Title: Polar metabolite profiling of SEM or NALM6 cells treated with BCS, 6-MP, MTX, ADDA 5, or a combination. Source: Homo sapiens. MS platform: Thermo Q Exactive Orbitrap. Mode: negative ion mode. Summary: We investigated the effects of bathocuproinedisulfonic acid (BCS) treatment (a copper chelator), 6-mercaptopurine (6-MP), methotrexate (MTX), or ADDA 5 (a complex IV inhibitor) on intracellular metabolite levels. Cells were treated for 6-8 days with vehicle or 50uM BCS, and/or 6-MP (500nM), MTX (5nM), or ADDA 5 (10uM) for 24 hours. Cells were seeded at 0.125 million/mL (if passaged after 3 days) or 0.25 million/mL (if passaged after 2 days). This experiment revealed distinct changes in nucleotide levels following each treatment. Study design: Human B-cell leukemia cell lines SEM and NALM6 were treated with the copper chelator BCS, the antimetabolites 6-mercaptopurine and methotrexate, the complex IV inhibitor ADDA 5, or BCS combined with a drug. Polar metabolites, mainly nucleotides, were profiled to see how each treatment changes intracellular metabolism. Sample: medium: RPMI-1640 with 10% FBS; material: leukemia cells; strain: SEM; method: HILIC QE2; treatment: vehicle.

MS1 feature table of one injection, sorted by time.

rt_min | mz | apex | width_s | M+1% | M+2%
6.51 | 121.053 | 7.3e5 | 6 | - | -
6.51 | 134.037 | 6.5e5 | 6 | - | -
6.51 | 812.923 | 6.5e5 | 10 | 52 | -
6.51 | 123.058 | 6.3e5 | 7 | - | -
6.51 | 136.053 | 6.3e5 | 6 | - | -
6.51 | 280.057 | 6.2e5 | 6 | - | -
6.51 | 82.041 | 5.7e5 | 6 | - | -
6.51 | 95.025 | 5.1e5 | 6 | - | -
6.51 | 133.053 | 5.1e5 | 7 | - | -
6.51 | 97.041 | 4.9e5 | 6 | - | -
6.51 | 139.999 | 4.8e5 | 10 | - | -
6.51 | 163.064 | 4.6e5 | 6 | - | -
6.51 | 196.980 | 4.6e5 | 4 | - | -
6.51 | 150.069 | 4.5e5 | 6 | - | -
6.51 | 159.069 | 4.4e5 | 7 | - | -
6.51 | 162.068 | 4.2e5 | 6 | - | -
6.51 | 121.042 | 4.0e5 | 7 | - | -
6.51 | 99.020 | 3.8e5 | 6 | - | -
6.51 | 107.026 | 3.6e5 | 4 | - | -
6.51 | 171.069 | 3.6e5 | 7 | - | -
6.51 | 108.005 | 3.5e5 | 12 | - | -
6.51 | 175.063 | 3.4e5 | 6 | - | -
6.51 | 90.010 | 3.2e5 | 6 | - | -
6.51 | 81.046 | 3.2e5 | 4 | - | -
6.51 | 125.037 | 2.9e5 | 4 | - | -
6.51 | 119.026 | 2.9e5 | 9 | - | -
6.51 | 262.047 | 2.8e5 | 6 | - | -
6.51 | 229.977 | 2.7e5 | 5 | - | -
6.51 | 110.037 | 2.6e5 | 15 | - | -
6.51 | 88.004 | 2.5e5 | 54 | - | -
6.51 | 780.951 | 2.5e5 | 6 | - | -
6.51 | 161.037 | 2.4e5 | 7 | - | -
6.51 | 273.005 | 2.3e5 | 6 | - | -
6.51 | 154.982 | 2.3e5 | 9 | - | -
6.51 | 139.053 | 2.3e5 | 12 | - | -
6.51 | 366.971 | 2.3e5 | 5 | - | -
6.51 | 133.042 | 2.3e5 | 7 | - | -
6.51 | 135.021 | 2.2e5 | 41 | - | -
6.51 | 160.053 | 2.2e5 | 6 | - | -
6.51 | 394.764 | 2.2e5 | 4 | - | -
6.51 | 138.069 | 2.1e5 | 6 | - | -
6.51 | 151.053 | 2.0e5 | 7 | - | -
6.51 | 146.037 | 2.0e5 | 6 | - | -
6.51 | 172.027 | 1.9e5 | 15 | - | -
6.51 | 114.021 | 1.9e5 | 24 | - | -
6.51 | 108.058 | 1.8e5 | 15 | - | -
6.51 | 153.032 | 1.8e5 | 16 | - | -
6.51 | 146.074 | 1.8e5 | 6 | - | -
6.51 | 171.989 | 1.7e5 | 9 | - | -
6.51 | 192.031 | 1.7e5 | 7 | - | -
6.51 | 303.045 | 1.7e5 | 3 | - | -
6.51 | 258.023 | 1.7e5 | 4 | - | -
6.51 | 395.015 | 1.7e5 | 9 | - | -
6.51 | 174.068 | 1.6e5 | 6 | - | -
6.51 | 94.996 | 1.6e5 | 6 | - | -
6.51 | 257.963 | 1.6e5 | 4 | - | -
6.51 | 257.874 | 1.6e5 | 4 | - | -
6.51 | 185.084 | 1.6e5 | 6 | - | -
6.51 | 233.155 | 1.6e5 | 4 | - | -
6.51 | 198.079 | 1.6e5 | 6 | - | -
6.51 | 72.993 | 1.5e5 | 9 | - | -
6.51 | 319.003 | 1.5e5 | 7 | - | -
6.51 | 173.084 | 1.5e5 | 6 | - | -
6.51 | 150.003 | 1.5e5 | 7 | - | -
6.51 | 426.070 | 1.5e5 | 4 | - | -
6.51 | 120.022 | 1.5e5 | 6 | - | -
6.51 | 172.064 | 1.4e5 | 7 | - | -
6.51 | 261.034 | 1.4e5 | 4 | - | -
6.51 | 305.024 | 1.4e5 | 7 | - | -
6.51 | 140.037 | 1.3e5 | 10 | - | -
6.51 | 394.907 | 1.3e5 | 3 | - | -
6.53 | 537.009 | 5.5e5 | 6 | 19 | -
6.53 | 270.042 | 4.4e5 | 7 | - | -
6.53 | 261.996 | 3.9e5 | 12 | - | -
6.53 | 556.024 | 3.0e5 | 6 | - | -
6.54 | 91.030 | 1.1e6 | 7 | - | -
6.54 | 760.968 | 6.9e5 | 9 | 33 | -
6.54 | 131.038 | 6.0e5 | 6 | - | -
6.54 | 92.025 | 5.3e5 | 6 | - | -
6.54 | 383.047 | 4.2e5 | 9 | 21 | -
6.54 | 192.024 | 4.0e5 | 9 | - | -
6.54 | 116.027 | 3.5e5 | 6 | - | -
6.54 | 394.750 | 2.4e5 | 6 | - | -
6.54 | 144.058 | 2.4e5 | 7 | - | -
6.54 | 154.004 | 2.2e5 | 6 | - | -
6.54 | 154.997 | 1.7e5 | 7 | - | -
6.54 | 153.990 | 1.5e5 | 6 | - | -
6.54 | 161.010 | 1.4e5 | 10 | - | -
6.54 | 216.031 | 1.3e5 | 7 | - | -
6.54 | 161.048 | 1.3e5 | 10 | - | -
6.56 | 246.023 | 9.1e5 | 6 | 13 | -
6.56 | 316.040 | 3.7e5 | 7 | - | -
6.56 | 218.029 | 2.5e5 | 6 | - | -
6.56 | 163.026 | 1.9e5 | 12 | - | -
6.56 | 278.012 | 1.5e5 | 6 | - | -
6.64 | 391.033 | 2.1e6 | 2 | - | -
6.64 | 351.012 | 1.8e6 | 16 | - | -
6.64 | 276.987 | 1.7e6 | 10 | - | -
6.64 | 367.007 | 1.4e6 | 10 | 15 | 8
6.64 | 260.993 | 1.3e6 | 12 | - | -
6.64 | 277.009 | 9.9e5 | 17 | 15 | -
6.64 | 409.043 | 7.1e5 | 9 | - | -
6.64 | 586.993 | 6.8e5 | 9 | 25 | 11
6.64 | 537.009 | 4.3e5 | 16 | - | -
6.64 | 177.042 | 4.2e5 | 56 | - | -
6.64 | 379.978 | 4.1e5 | 3 | - | -
6.64 | 426.937 | 3.7e5 | 17 | - | -
6.64 | 337.013 | 3.5e5 | 10 | - | -
6.64 | 556.024 | 3.0e5 | 24 | - | -
6.64 | 394.758 | 2.4e5 | 9 | - | -
6.64 | 233.982 | 2.0e5 | 6 | - | -
6.64 | 196.041 | 1.6e5 | 18 | - | -
6.64 | 271.035 | 1.6e5 | 7 | - | -
6.64 | 278.983 | 1.5e5 | 12 | - | -
6.64 | 129.094 | 1.3e5 | 27 | - | -
6.64 | 183.014 | 1.3e5 | 7 | - | -
6.66 | 436.046 | 2.2e5 | 10 | - | -
6.69 | 280.058 | 3.8e5 | 3 | 15 | -
6.69 | 230.990 | 3.6e5 | 3 | - | -
6.69 | 245.972 | 1.8e5 | 8 | - | -
6.69 | 189.079 | 1.7e5 | 7 | - | -
6.69 | 262.047 | 1.5e5 | 6 | - | -
6.69 | 599.020 | 1.3e5 | 5 | - | -
6.69 | 408.059 | 1.3e5 | 11 | - | -
6.71 | 261.010 | 3.2e5 | 7 | - | -
6.71 | 416.947 | 2.8e5 | 16 | - | -
6.71 | 392.037 | 2.3e5 | 6 | - | -
6.71 | 200.998 | 2.2e5 | 40 | - | -
6.71 | 151.982 | 2.1e5 | 9 | - | -
6.71 | 395.175 | 1.9e5 | 6 | - | -
6.71 | 187.063 | 1.3e5 | 10 | - | -
6.74 | 136.042 | 8.9e5 | 66 | - | -
6.74 | 187.023 | 8.4e5 | 10 | - | -
6.74 | 336.020 | 6.7e5 | 16 | - | -
6.74 | 812.923 | 5.9e5 | 6 | 44 | -
6.74 | 246.018 | 4.5e5 | 6 | - | -
6.74 | 780.952 | 4.1e5 | 6 | - | -
6.74 | 366.987 | 3.8e5 | 13 | 11 | -
6.74 | 394.987 | 3.8e5 | 10 | - | -
6.74 | 309.985 | 3.4e5 | 8 | - | -
6.74 | 761.971 | 2.9e5 | 4 | - | -
6.74 | 349.014 | 2.7e5 | 16 | - | -
6.74 | 553.004 | 2.7e5 | 6 | - | -
6.74 | 384.975 | 2.4e5 | 5 | - | -
6.74 | 408.047 | 2.3e5 | 9 | - | -
6.74 | 291.008 | 2.1e5 | 10 | - | -
6.74 | 261.996 | 2.1e5 | 6 | - | -
6.74 | 625.951 | 2.1e5 | 9 | - | -
6.74 | 171.140 | 2.0e5 | 12 | - | -
6.74 | 183.014 | 1.8e5 | 4 | - | -
6.74 | 306.967 | 1.8e5 | 6 | - | -
6.74 | 247.011 | 1.6e5 | 6 | - | -
6.74 | 99.020 | 1.6e5 | 10 | - | -
6.74 | 153.992 | 1.4e5 | 6 | - | -
6.74 | 284.268 | 1.4e5 | 12 | - | -
6.74 | 227.202 | 1.4e5 | 4 | - | -
6.74 | 413.084 | 1.4e5 | 6 | - | -
6.74 | 166.055 | 1.3e5 | 4 | - | -
6.74 | 199.171 | 1.3e5 | 27 | - | -
6.74 | 147.058 | 1.3e5 | 10 | - | -
6.74 | 170.011 | 1.3e5 | 16 | - | -
6.75 | 555.021 | 1.2e6 | 16 | - | -
6.75 | 390.037 | 4.5e5 | 6 | - | -
6.76 | 383.047 | 2.7e5 | 3 | - | -
6.79 | 272.002 | 8.1e5 | 6 | - | -
6.79 | 81.046 | 1.3e5 | 7 | - | -
6.79 | 111.021 | 1.3e5 | 16 | - | -
6.83 | 233.031 | 1.0e6 | 15 | - | -
6.83 | 130.024 | 2.2e5 | 18 | - | -
6.83 | 209.031 | 2.0e5 | 18 | - | -
6.83 | 137.026 | 1.4e5 | 16 | - | -
6.83 | 94.981 | 1.3e5 | 15 | - | -
6.91 | 226.997 | 2.9e5 | 9 | - | -
6.93 | 173.010 | 1.7e6 | 21 | 7 | -
6.93 | 246.023 | 9.3e5 | 6 | 13 | -
6.93 | 382.965 | 3.7e5 | 6 | 15 | -
6.93 | 379.978 | 3.7e5 | 6 | - | -
6.93 | 416.947 | 3.0e5 | 4 | - | -
6.93 | 316.040 | 2.8e5 | 6 | - | -
6.93 | 384.975 | 2.4e5 | 7 | 9 | -
6.93 | 117.021 | 2.2e5 | 18 | - | -
6.93 | 218.029 | 1.8e5 | 16 | - | -
6.93 | 295.885 | 1.5e5 | 10 | - | -
6.93 | 274.997 | 1.4e5 | 9 | - | -
6.95 | 537.009 | 3.7e5 | 6 | - | -
6.95 | 323.062 | 2.8e5 | 9 | - | -
6.95 | 309.985 | 1.4e5 | 7 | - | -
7.03 | 233.031 | 4.6e5 | 6 | - | -
7.08 | 257.981 | 2.1e6 | 4 | 15 | 20
7.08 | 138.021 | 1.8e6 | 4 | - | -
7.08 | 228.013 | 6.4e5 | 4 | - | -
7.08 | 229.987 | 1.9e5 | 4 | - | -
7.11 | 114.057 | 4.4e5 | 9 | - | -
7.11 | 122.087 | 4.3e5 | 6 | - | -
7.11 | 116.073 | 3.4e5 | 6 | - | -
7.11 | 276.987 | 3.3e5 | 4 | - | -
7.11 | 201.026 | 2.4e5 | 7 | - | -
7.11 | 187.023 | 1.8e5 | 7 | - | -
7.11 | 232.976 | 1.7e5 | 4 | - | -
7.13 | 335.017 | 1.4e6 | 6 | 14 | -
